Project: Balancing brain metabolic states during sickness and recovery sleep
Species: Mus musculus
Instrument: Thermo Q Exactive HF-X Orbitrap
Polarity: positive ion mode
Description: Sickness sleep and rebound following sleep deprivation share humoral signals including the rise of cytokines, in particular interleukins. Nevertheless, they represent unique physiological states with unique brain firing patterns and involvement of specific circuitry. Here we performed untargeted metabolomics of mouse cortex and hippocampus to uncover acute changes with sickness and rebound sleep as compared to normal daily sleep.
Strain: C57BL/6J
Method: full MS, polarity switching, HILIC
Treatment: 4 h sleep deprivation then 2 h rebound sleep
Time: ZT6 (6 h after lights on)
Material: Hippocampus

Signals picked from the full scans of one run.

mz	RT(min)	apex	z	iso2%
353.9379	18.25	1.0e6	-	-
176.9648	18.25	3.5e5	-	-
352.9472	18.25	3.3e5	-	-
199.9870	18.29	1.0e6	-	-
212.0895	18.29	5.2e5	-	-
194.0844	18.31	5.1e6	-	-
411.9172	18.33	4.3e5	-	-
130.0498	18.35	2.7e6	-	-
176.9909	18.35	6.1e5	-	-
124.0968	18.36	2.3e6	-	-
212.1008	18.36	4.9e5	-	-
135.1015	18.38	2.9e6	-	-
114.0662	18.40	3.7e6	-	-
177.9744	18.42	8.8e5	-	-
176.9666	18.44	6.2e5	-	-
122.0811	18.50	2.7e6	-	-
104.0705	18.52	5.0e6	-	-
196.0019	18.52	4.4e5	-	-
214.0989	18.55	4.6e5	-	-
728.8059	18.57	5.1e5	-	-
212.0689	18.57	3.7e5	-	-
259.9661	18.59	6.9e5	-	-
143.1066	18.61	1.7e6	-	-
124.0967	18.63	2.4e6	-	-
176.9530	18.63	4.8e5	-	-
114.0661	18.65	3.8e6	-	-
158.9606	18.65	2.6e6	-	-
136.0617	18.65	1.8e6	1	-
550.8678	18.65	8.4e5	-	-
728.8222	18.65	5.9e5	-	-
88.2330	18.65	3.3e5	-	-
130.0498	18.67	3.0e6	-	-
369.9612	18.67	8.3e5	-	-
111.0804	18.67	4.4e5	-	-
88.2322	18.67	4.1e5	-	-
352.9222	18.68	3.4e5	-	-
352.9244	18.68	3.1e5	-	-
354.9388	18.70	9.4e5	-	-
904.7711	18.70	4.1e5	-	-
376.8926	18.72	1.2e6	-	-
880.8257	18.72	6.9e5	-	-
552.8440	18.74	1.6e6	-	-
114.0661	18.76	3.4e6	-	-
171.1126	18.76	3.0e6	-	-
704.8620	18.76	2.1e6	-	-
529.9019	18.76	3.4e5	-	-
86.0599	18.80	1.4e6	-	-
212.0706	18.80	4.3e5	-	-
393.9194	18.80	4.1e5	-	-
235.9661	18.82	1.5e6	-	-
212.0987	18.82	7.1e5	-	-
176.9521	18.82	6.3e5	-	-
178.9753	18.83	1.0e6	-	-
104.0705	18.85	4.6e6	-	-
176.9666	18.85	5.5e5	-	-
97.0647	18.85	3.3e5	-	-
194.0844	18.87	4.8e6	-	-
239.1387	18.87	3.2e6	-	-
176.9667	18.89	6.1e5	-	-
213.0946	18.89	3.8e5	-	-
352.9244	18.89	3.2e5	-	-
352.9215	18.89	3.1e5	-	-
552.8565	18.91	1.3e6	-	-
104.0705	18.95	4.4e6	-	-
124.0967	18.95	2.2e6	-	-
194.0007	18.95	4.4e5	-	-
195.0877	18.95	3.5e5	-	-
129.0909	18.99	1.2e6	-	-
115.0752	19.00	1.3e6	-	-
394.8908	19.00	8.1e5	-	-
257.9773	19.02	4.8e5	-	-
574.8385	19.02	3.3e5	-	-
118.0861	19.04	5.4e6	-	-
371.1006	19.04	5.9e5	1	-
113.0596	19.04	4.1e5	-	-
398.8745	19.04	3.5e5	-	-
220.1819	19.06	4.3e5	-	-
119.0395	19.06	4.2e5	-	-
114.0662	19.08	3.5e6	-	-
130.0498	19.08	3.1e6	-	-
123.0402	19.08	5.3e5	-	-
212.1201	19.08	4.2e5	-	-
217.1795	19.08	3.2e5	-	-
416.8726	19.10	3.2e5	-	-
236.9377	19.12	4.6e5	-	-
86.0600	19.14	1.4e6	-	-
396.8985	19.14	6.0e5	-	-
254.9482	19.14	5.8e5	-	-
143.0395	19.14	4.0e5	-	-
271.9746	19.14	3.3e5	-	-
104.0705	19.19	4.4e6	-	-
220.9349	19.21	1.1e6	-	-
223.0635	19.23	1.2e6	-	-
161.0960	19.23	7.3e5	1	-
276.1955	19.25	5.2e6	1	-
234.1850	19.25	6.7e5	1	-
220.1330	19.25	3.4e5	-	-
201.1483	19.25	3.2e5	-	-
236.9088	19.25	2.9e5	-	-
488.3939	19.27	3.7e6	1	4
